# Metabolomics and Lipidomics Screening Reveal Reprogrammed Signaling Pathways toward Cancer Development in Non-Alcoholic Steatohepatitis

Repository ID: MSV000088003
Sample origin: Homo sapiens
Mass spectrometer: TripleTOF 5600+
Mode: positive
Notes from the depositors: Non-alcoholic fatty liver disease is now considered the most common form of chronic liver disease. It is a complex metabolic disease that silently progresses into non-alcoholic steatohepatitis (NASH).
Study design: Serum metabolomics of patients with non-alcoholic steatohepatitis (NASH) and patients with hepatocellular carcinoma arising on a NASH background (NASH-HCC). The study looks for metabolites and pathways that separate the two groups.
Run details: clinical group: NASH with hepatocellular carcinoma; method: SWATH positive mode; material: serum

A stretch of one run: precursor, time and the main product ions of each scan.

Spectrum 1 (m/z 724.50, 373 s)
713.3343 100
704.3411 99
714.3352 71
721.3519 49
722.2701 45
112.8911 44
713.8264 42
707.3145 39
114.8904 32
567.2628 29
715.3467 26
711.3809 26
315.0615 26
705.2995 25
703.4780 25
702.1676 25
297.0856 25
522.5883 22
712.3489 19
714.7635 19
708.6376 19
707.2399 19
702.2312 19
570.2873 17
552.5001 17
301.1548 17
497.8820 16
470.2180 16
331.1645 13
714.5257 13
713.5974 13

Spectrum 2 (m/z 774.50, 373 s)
758.2238 100
757.4960 56
760.2330 53
759.2386 39
768.6877 34
760.3303 32
759.1855 30
764.5285 28
754.2804 28
762.5773 28
763.1741 28
767.6555 26
736.4424 26
770.7537 21
762.1835 21
495.3925 20
750.4545 19
768.3522 18
761.2442 17
751.7280 17
114.8909 17
771.3720 16
429.0816 16
577.5442 15
503.1075 14
767.4428 14
771.6988 14
770.3790 14
770.0520 14
768.4383 14
759.7720 14
758.5814 14
756.5446 14
753.1690 14
112.8931 13
766.4519 12

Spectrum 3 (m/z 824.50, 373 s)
816.3836 100
812.6877 79
806.4194 59
804.4964 59
274.0884 52
822.7309 50
818.4024 50
816.8760 50
806.7202 49
820.3508 40
810.4227 40
801.6422 39
112.8944 39
756.3970 38
694.4278 37
664.2761 36
658.6246 36
577.5374 33
565.5099 33
320.7267 31
820.8724 30
817.3082 30
811.6892 30
817.3644 30
817.6874 30

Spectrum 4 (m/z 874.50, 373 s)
862.7075 100
870.7608 89
274.0946 82
804.3676 81
660.4489 78
863.4128 56
859.4421 55
805.6536 54
112.8926 51
858.2887 50
872.8082 45
866.6110 45
863.8528 44
852.8000 44
838.0402 44
828.3710 44
760.3427 42
748.4249 41
642.4451 38
640.4850 38
636.4883 38
565.5386 36
552.4854 36
552.5566 36
872.4953 34

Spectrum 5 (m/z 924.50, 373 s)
918.7144 100
909.2619 99
892.2490 99
768.3209 91
917.4350 75
907.2634 75
114.8892 71
431.0849 69
919.6906 50
905.3654 50
662.4938 42
112.8960 40
914.4073 38
921.7432 25
913.6661 25
906.2707 25
796.7117 23
605.5110 20
429.0963 17
155.1025 10

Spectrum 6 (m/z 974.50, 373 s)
962.4383 100
969.0828 90
964.3494 76
959.0275 70
955.8035 60
112.8938 59
967.3865 50
965.0249 50
970.8043 40
970.1733 40
964.2704 40
962.6486 40
959.4939 40
957.1619 40
955.4150 40
950.7761 40
917.4222 39
824.6440 37
971.5770 30
970.0370 30
968.4191 30
969.6412 30
965.3252 30
964.0994 30
961.4440 30
959.1771 30
959.4388 30
959.7632 30
923.0642 29
918.0082 29
894.2711 29
114.8914 21

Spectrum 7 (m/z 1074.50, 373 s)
1061.2827 100
1062.9764 93
1050.6727 92
1065.3582 80
1062.4792 66
1060.3444 66
1067.1644 60
1067.9180 53
1059.8110 53
1060.4640 53
1059.0756 53
1057.5411 53
1052.0713 53
1008.6760 52
922.3907 49
916.2334 49
864.3343 48
838.4982 47
112.8952 41
1072.8108 40
1064.3075 40
1059.5858 40
1057.8304 40
1054.8904 40
1055.5352 40
1054.1775 40
1034.2535 39
1026.9388 39
1068.1857 27

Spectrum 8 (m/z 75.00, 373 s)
59.0494 100
61.0381 23
69.0426 15
53.0020 15
60.0475 10
60.0786 8
70.0648 6
67.0409 5
65.0396 4
56.0494 4
72.0797 3
53.0362 3

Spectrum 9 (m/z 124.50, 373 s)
118.0868 100
58.0654 61
59.0493 16
59.0723 16
91.0548 12
70.0658 11
65.0396 10
121.0294 10
73.0644 8
84.0793 8
93.0610 8
77.0384 8
72.0799 7
79.0536 7
119.0905 7
115.0444 7
61.0283 7
92.0501 6
55.0560 6
84.0446 6
69.0697 5
105.0704 5
108.0810 4
94.0480 4
80.0497 4
95.0464 4
120.0855 4
56.0493 4
69.0348 3
114.0654 3
93.0331 3
90.0565 3
111.0767 3
85.0295 3

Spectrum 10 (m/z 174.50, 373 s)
152.0703 100
126.0914 96
110.0606 66
120.0823 30
162.1116 28
86.0966 21
125.1079 19
98.0604 18
93.0343 16
149.0240 16
153.0716 15
143.1188 15
133.0656 14
65.0392 14
135.0431 13
127.1217 12
70.0655 11
163.0411 10
156.0869 10
134.0625 9
157.0850 8
151.1194 8
111.0632 8
100.0769 7
135.0964 7
127.0948 7
59.0504 7
161.0624 6
170.0955 6
123.1175 6
92.0520 6
103.0469 6
118.0829 6
84.9589 6
73.0642 5
69.0709 5

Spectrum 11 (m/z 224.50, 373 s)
205.1604 100
149.0233 92
133.0857 90
85.0271 88
89.0584 70
173.0815 51
159.0648 45
165.0515 44
177.1177 38
198.0775 32
205.0973 30
219.1733 29
59.0580 29
201.1219 28
220.1837 27
138.0909 27
207.1062 27
160.0742 23
188.0719 22
141.0011 22
217.1081 21
206.1575 21
195.1216 20
69.0680 20
163.0751 20
170.0823 20
203.0511 19
146.0599 19
105.0670 19
218.1275 19
214.0916 18
77.0370 18
177.0552 17
152.0698 17
220.1342 17
145.0988 17

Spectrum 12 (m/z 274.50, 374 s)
149.0238 100
239.1503 56
261.1324 53
253.1290 37
133.0858 30
89.0598 26
207.1230 16
103.0388 15
262.1377 11
150.0269 9
131.0697 9
221.1052 8
205.0844 8
240.1527 8
235.1163 7
254.1334 6
147.0667 6
121.0858 6
177.1122 5
151.0965 5
267.1119 5
121.0302 4
87.0440 4
119.0700 4
195.1236 4
253.0405 4
134.0914 4
263.1446 4

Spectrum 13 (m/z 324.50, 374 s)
305.0661 100
321.1542 75
301.1361 68
196.1420 65
313.0675 46
263.1489 44
152.0695 44
197.9291 39
303.1443 36
302.1890 35
317.1226 34
305.1322 34
311.0670 33
175.0965 29
312.1380 28
307.0635 28
112.8930 27
131.0740 27
309.1159 26
87.0436 25
319.1202 25
307.1489 25
189.1268 25
163.0920 25
149.0768 23
302.1507 23
315.1116 23
111.1172 22
174.9940 20
281.0943 19
203.0490 19
150.0652 19
293.8755 19
213.0761 19
318.1094 18
306.1119 18

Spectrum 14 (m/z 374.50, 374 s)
149.0239 100
355.0690 92
266.9988 71
365.1234 56
351.1494 52
361.1951 51
356.0707 51
371.1019 48
367.1549 47
229.0992 38
146.0577 36
357.0606 34
353.1393 34
349.1429 33
167.0329 31
363.1701 31
199.9238 30
258.1122 30
363.1114 30
73.0485 27
372.1134 27
268.0000 26
362.1933 25
281.0493 24
128.0706 24
372.2017 21
369.1459 21
129.0587 21
268.9981 20
173.0848 20
147.0684 19
261.1295 19
124.9782 19
184.0835 19
203.0518 18
242.0807 18

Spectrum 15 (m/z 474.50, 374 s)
341.0150 100
429.0849 55
445.1199 41
147.0642 40
221.0824 39
207.0309 37
342.0168 35
451.1948 34
343.0106 28
430.0869 26
295.1010 22
452.2104 21
369.1159 21
281.0470 20
459.1988 18
446.1207 17
73.0458 16
467.2058 14
431.0843 13
223.0652 13
469.1809 12
453.1695 11
112.8939 11
455.1591 10
282.0481 10
324.9774 10
208.0284 9
344.0158 9
222.0791 9
465.1857 9
283.1722 8
351.1984 8
464.1302 8
464.2641 8
355.0810 7
395.2011 7

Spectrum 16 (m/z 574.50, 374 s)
569.3025 100
559.2024 98
551.2079 77
428.0761 66
570.3041 58
313.0618 53
569.2551 50
572.1707 42
557.2105 41
567.1817 32
555.1992 31
561.4254 31
552.5134 31
529.1902 30
535.2953 30
370.1184 29
571.2513 29
564.2817 26
559.5164 26
207.0403 25
221.0862 25
571.0419 24
561.2190 24
223.0774 23
422.1825 22
112.8974 21
572.2687 21
570.9653 21
570.1827 21
563.2706 21
560.2401 21
552.2072 21
558.2678 21
557.3405 21
556.2941 21
553.1941 21

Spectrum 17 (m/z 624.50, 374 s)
610.1851 100
612.1842 69
611.1829 58
613.1841 28
355.0726 25
221.0826 17
617.4043 13
267.0008 11
356.0701 11
613.5125 10
611.3541 8
619.2827 8
607.1523 8
614.1658 6
617.5207 6
615.2978 6
597.5137 6
609.1618 5
607.3333 5
605.2156 5
357.0663 5
456.2355 5
605.3525 5
522.5864 5
371.0952 5
618.3812 4
617.2806 4
609.2920 4
608.2170 4
594.1590 4
621.5842 4
620.2399 4
617.1909 4
614.4924 4
606.5644 4
299.0642 4

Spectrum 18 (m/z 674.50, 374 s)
429.0902 100
430.0865 57
355.0670 53
431.0908 48
341.0142 39
221.0807 37
672.3077 31
297.0902 28
112.8920 27
668.4331 25
670.4745 25
663.5083 25
204.0733 24
114.8911 24
667.2349 21
664.2615 21
656.3578 20
551.4948 19
358.0780 18
295.1029 18
343.0120 18
448.6597 17
667.1036 17
661.2274 16
659.2772 16
651.2375 16
647.3295 16
640.0848 16
356.0650 15
542.5965 15
342.0227 15
657.2473 14
489.0011 14
481.2126 14
471.2278 14
207.0295 14

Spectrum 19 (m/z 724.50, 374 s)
713.3350 100
716.3955 66
112.8953 65
713.8271 50
720.2069 33
712.1193 33
591.2475 30
722.3270 25
706.4364 25
476.1979 20
456.6911 20
718.2905 17
714.3068 17
712.6244 17
708.2430 17
707.2286 16
704.3247 16
703.2982 16
701.2922 16
690.3328 16
652.6221 16
648.3000 16
278.1166 16
594.5211 15
581.8624 15
211.0862 14
114.8947 13
306.7473 11
300.1544 11
281.0186 10
270.1412 10
187.0699 8
707.8935 8
706.7968 8
425.3134 6
386.0158 6

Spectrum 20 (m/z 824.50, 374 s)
812.4501 100
818.3943 93
803.5185 92
776.3901 91
808.6512 80
670.4708 60
820.2942 53
810.7122 53
808.5480 53
724.9749 50
715.5302 50
610.5080 46
114.8936 45
577.5083 45
538.5447 43
495.4303 41
112.8982 40
355.0737 40
808.4499 40
801.8803 39
800.6606 39
357.0663 35
628.4724 35
274.0905 31
422.6730 29
565.5098 28
821.8400 27
820.4236 27
821.1357 27

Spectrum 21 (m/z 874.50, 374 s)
871.1068 100
852.8068 64
858.3163 64
577.5117 58
867.4468 57
862.7449 57
552.5167 51
860.2786 50
112.8962 49
867.5966 43
871.0298 36
863.4489 32
871.3652 29
868.2581 29
863.7034 28
862.3118 28
767.8042 27
580.5687 23
579.5415 23
538.5579 22
422.2193 22
865.8504 21
866.0250 21
856.3357 21
702.5456 19
274.0928 18

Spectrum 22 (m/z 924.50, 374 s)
906.2542 100
922.0184 63
910.2330 54
912.2665 49
908.0529 49
909.6920 43
908.2192 43
901.0490 43
842.5105 36
905.6443 32
900.5659 32
112.8942 31
114.8928 30
918.3292 27
913.2777 27
910.7188 27
908.2643 24
314.0721 24
921.3531 22
920.3717 22
919.6135 22
916.2078 22
913.0643 22
912.4414 22
910.0030 22
908.8726 22
904.3968 22
902.4212 21
900.9285 21
870.3817 21

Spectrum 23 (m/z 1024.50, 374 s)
1001.2623 100
1024.4894 90
1009.0080 78
1009.7662 67
112.8935 66
1018.4774 56
1003.1489 56
1001.4142 56
1002.0400 56
1000.9853 56
1022.0172 51
1020.2119 51
1022.2633 45
1020.8708 45
1020.0374 45
1012.1146 45
1009.9951 45
1010.4619 45
1006.0136 45
1002.5228 44
1002.7106 44
1002.8985 44
981.4579 44
947.9044 43
890.2338 42
820.5936 40
778.3295 39
756.3737 39
716.6866 38

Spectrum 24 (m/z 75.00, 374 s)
59.0490 100
60.0443 13
61.0378 11
69.0427 11
72.0773 8
53.0020 8
67.0533 6
53.0392 5
70.0614 5
58.0660 4
65.0401 3

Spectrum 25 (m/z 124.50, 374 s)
118.0857 100
58.0649 48
59.0710 14
119.0876 13
72.0794 13
59.0489 13
73.0626 8
65.0388 7
70.0647 7
108.0801 6
121.0311 6
109.0641 6
114.0652 6
100.0758 5
55.0177 5
117.0663 5
103.0555 5
93.0585 5
77.0403 4
91.0544 4
84.0416 4
69.0698 4
110.0671 4
67.0539 4
115.0686 4
84.0789 4
92.0533 4
79.0518 4
60.0444 4
84.9586 4
98.0571 3
117.1339 3
101.0750 3
69.0338 3
82.0626 3
111.0851 3

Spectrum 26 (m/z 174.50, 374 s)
152.0695 100
126.0909 82
110.0606 63
120.0805 26
162.1116 23
93.0342 22
98.0608 21
153.0733 18
65.0384 18
149.0234 18
70.0652 17
125.1061 16
133.0654 14
127.1223 14
86.0968 13
135.0452 13
163.0377 12
143.1181 11
103.0487 11
127.0933 10
91.0530 10
111.0625 9
146.0611 9
155.1122 9
121.0860 9
92.0506 8
163.1215 7
170.0979 7
145.0937 7
67.0535 7
119.0838 6
166.0836 6
167.1107 6
93.0658 6
157.0911 6
168.1323 6

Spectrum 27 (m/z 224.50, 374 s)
146.0598 100
133.0865 92
205.1600 89
188.0709 86
149.0226 84
85.0274 63
89.0581 53
118.0638 49
138.0912 36
173.0822 36
217.1588 31
177.1218 29
220.1857 28
144.0828 28
119.0752 26
145.0992 26
143.0741 25
115.0535 25
163.0788 25
214.0912 25
205.0986 24
91.0538 24
117.0595 23
132.0802 22
159.0872 22
219.1743 21
177.0536 21
218.1176 20
130.0670 20
77.0371 19
160.0717 18
198.0718 18
59.0594 17
165.0562 17
170.0635 17
60.0793 17

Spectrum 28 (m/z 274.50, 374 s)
149.0243 100
239.1509 60
261.1329 54
253.1303 38
133.0868 31
207.1239 19
89.0603 19
150.0266 15
103.0406 14
131.0716 9
221.1035 9
235.1192 8
205.0865 8
240.1534 8
262.1344 7
121.0848 6
254.1358 6
253.0419 6
267.1065 6
263.1369 6
177.1141 6
147.0662 6
151.0976 5
87.0446 4
195.1205 4
121.0280 4
119.0735 3
134.0903 3
272.1348 3
201.0461 3

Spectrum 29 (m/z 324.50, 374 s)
305.0628 100
321.1452 90
313.0597 86
196.1451 72
301.1346 63
305.1512 55
301.0687 42
319.1376 41
175.0930 33
304.1362 32
311.1897 32
317.1062 31
263.1451 30
307.1467 30
177.1056 29
197.9249 29
157.0815 29
310.0940 28
303.1359 28
149.0580 28
322.1462 28
87.0427 27
313.2690 26
131.0678 25
152.0666 25
281.1504 25
238.0223 25
322.0565 24
159.0873 24
112.8962 23
174.0541 23
313.1596 22
195.1182 22
275.1221 20
201.1536 20
59.0591 20

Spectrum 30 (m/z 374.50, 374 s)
355.0669 100
149.0224 99
351.1466 59
266.9990 58
361.1819 55
371.0958 51
356.0696 45
357.0666 36
367.1435 36
362.1851 30
363.1565 29
188.0699 25
365.1305 24
229.0943 23
366.0692 23
268.0001 21
230.0438 20
349.1396 20
205.0947 20
372.1097 19
147.0621 19
342.0813 19
73.0442 19
353.1332 19
162.0925 19
368.1558 17
309.1815 16
350.1364 16
199.9212 16
155.0692 16
129.0533 15
112.8941 15
351.9308 15
372.1962 15
180.0991 15
146.0639 14

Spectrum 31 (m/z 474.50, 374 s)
445.1223 100
429.0911 83
341.0200 78
467.1781 46
451.2042 33
342.0226 32
343.0187 30
207.0329 29
295.1052 28
221.0851 28
447.1227 28
453.1693 27
431.0930 27
446.1304 26
464.2193 23
430.0911 22
147.0679 22
469.2242 21
455.1544 21
450.1891 20
469.1622 19
281.0516 19
459.1792 18
432.0933 18
297.0985 18
369.1251 17
223.0695 16
470.1638 16
465.1900 15
444.1660 15
370.1250 14
462.1564 13
470.2169 12
463.1451 12
461.2203 11
222.0853 11

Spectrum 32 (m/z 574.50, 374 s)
569.2938 100
567.2125 75
570.2802 36
313.0684 34
565.2366 34
440.2163 32
571.2161 30
572.3600 30
222.0882 28
314.0773 28
297.0897 27
553.2326 26
555.2689 26
552.2314 26
561.2739 24
365.0172 24
564.5329 23
558.2646 23
560.2020 22
560.2651 22
559.2170 22
559.2742 22
564.2131 22
403.0644 19
284.2978 19
112.8957 19
371.1295 18
329.0471 17
571.2761 17
419.0373 16
263.1380 15
571.2963 15
571.3908 15
563.3111 15
562.1653 15
561.4624 15

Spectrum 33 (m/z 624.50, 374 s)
610.1838 100
612.1849 69
611.1863 64
355.0647 50
221.0821 25
608.3196 25
613.1832 24
356.0668 23
357.0704 18
281.0487 18
266.9906 15
614.1830 13
601.3517 13
456.2025 12
577.1357 9
295.0968 8
112.8949 7
614.5731 7
223.0706 7
415.0389 7
618.4276 7
293.1326 7
615.1719 6
612.3519 6
602.5090 6
601.2548 6
265.0378 5
616.1890 5
608.2307 5
600.3870 5
281.0116 5
611.3040 5
613.2939 5
620.0010 5
618.0966 5
617.1420 5

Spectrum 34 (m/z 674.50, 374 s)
429.0854 100
430.0852 36
383.3074 32
656.3652 30
356.0798 30
342.0201 28
341.0089 28
295.1044 27
355.0721 27
422.6761 24
357.0571 24
221.0864 23
657.3750 22
281.0487 21
297.0943 20
668.3518 20
664.7058 16
658.4291 16
659.1924 16
659.9484 12
652.2507 12
632.3233 12
341.3129 12
551.4983 11
533.0891 11
280.9964 10
273.1253 10
343.0118 10
655.3691 10
112.8929 10
436.0457 10
416.2061 10
369.1216 9
371.1131 9
672.2859 8
654.3876 8

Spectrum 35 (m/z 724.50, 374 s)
713.3335 100
713.8232 83
713.2769 44
708.2657 44
281.0073 43
701.2999 38
720.3554 33
714.3459 33
707.2545 33
706.8195 33
701.2475 27
112.8955 26
114.8873 24
720.7757 22
709.5817 22
702.2255 22
631.1768 21
612.3100 20
265.0323 20
567.2933 20
592.2702 18
439.3755 17
413.2238 17
718.2188 17
712.3645 16
712.6057 16
708.6002 16
706.1492 16
706.2339 16
705.4310 16
701.7076 16
684.2354 16
563.2474 15
483.3745 14
429.1082 13
411.3285 13

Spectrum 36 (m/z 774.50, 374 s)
759.2266 100
758.2152 78
760.2266 69
766.6603 52
281.0472 26
768.6968 26
221.0893 26
487.2354 25
468.3916 24
750.4600 24
767.3284 22
770.8878 21
764.4076 21
271.1265 18
768.9866 17
577.5240 15
768.2975 14
756.1486 14
717.8365 13
644.7525 13
481.3904 12
607.5388 12
242.0009 12
523.4522 11
504.0934 11
495.4116 11
769.6642 10
767.4405 10
430.1004 10
763.0261 10
762.3708 10
761.6536 10
750.7101 10
748.6840 10
503.1222 10
636.6417 9

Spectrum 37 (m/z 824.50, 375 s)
817.2152 100
809.3699 53
819.4008 47
811.3558 47
808.6705 44
804.1954 43
821.7228 35
818.3985 35
805.3051 35
803.8390 35
804.3536 35
580.5076 35
578.5630 35
281.0075 33
822.3868 30
416.2002 27
672.4654 27
112.8951 25
814.6658 23
810.4067 23
805.1144 23
777.5239 23
614.5005 23
742.6411 22
732.3782 22
694.6066 22
549.4918 19
551.5016 19
822.7595 18
813.6382 18

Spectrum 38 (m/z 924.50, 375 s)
917.3924 100
908.3632 70
906.8024 69
916.4943 62
905.7029 50
907.2926 42
921.9963 39
916.2079 31
911.2134 31
904.2101 31
898.6895 30
870.3235 30
718.5102 27
605.5494 25
921.4004 23
906.3726 23
918.4449 23
915.4686 23
910.9023 23
910.1949 23
910.2801 23
909.2554 23
906.2198 23
906.5685 23
855.8317 22
112.8950 22
680.4210 20
664.7969 20
281.0093 17
114.8911 16
429.1023 16
920.9160 15
896.5063 15
893.5826 15
890.6385 15
606.5437 13

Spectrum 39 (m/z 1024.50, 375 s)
1006.7266 100
1002.7287 81
1022.2894 55
281.0140 53
878.2908 42
1022.4036 41
1005.4883 41
1020.2269 36
1017.5789 36
1012.6629 36
1011.4589 36
1003.9723 36
1021.9889 27
1022.1088 27
1022.4881 27
1020.1593 27
1018.2747 27
1012.0294 27
1009.7240 27
1009.4254 27
1009.5061 27
1006.1616 27
1007.7121 27
1005.4092 27
1001.0192 27
965.1523 27
840.4747 25
1019.7939 18
1015.6672 18
1013.8677 18
1011.7643 18
1008.9812 18

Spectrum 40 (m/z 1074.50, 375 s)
1062.3918 100
1068.5181 80
1055.3013 80
1042.5042 79
1020.6871 78
998.0476 78
281.0140 72
772.8489 51
265.0361 50
1056.3292 40
366.1352 35
112.8990 30
1069.3907 20
1051.4467 20
114.8933 7
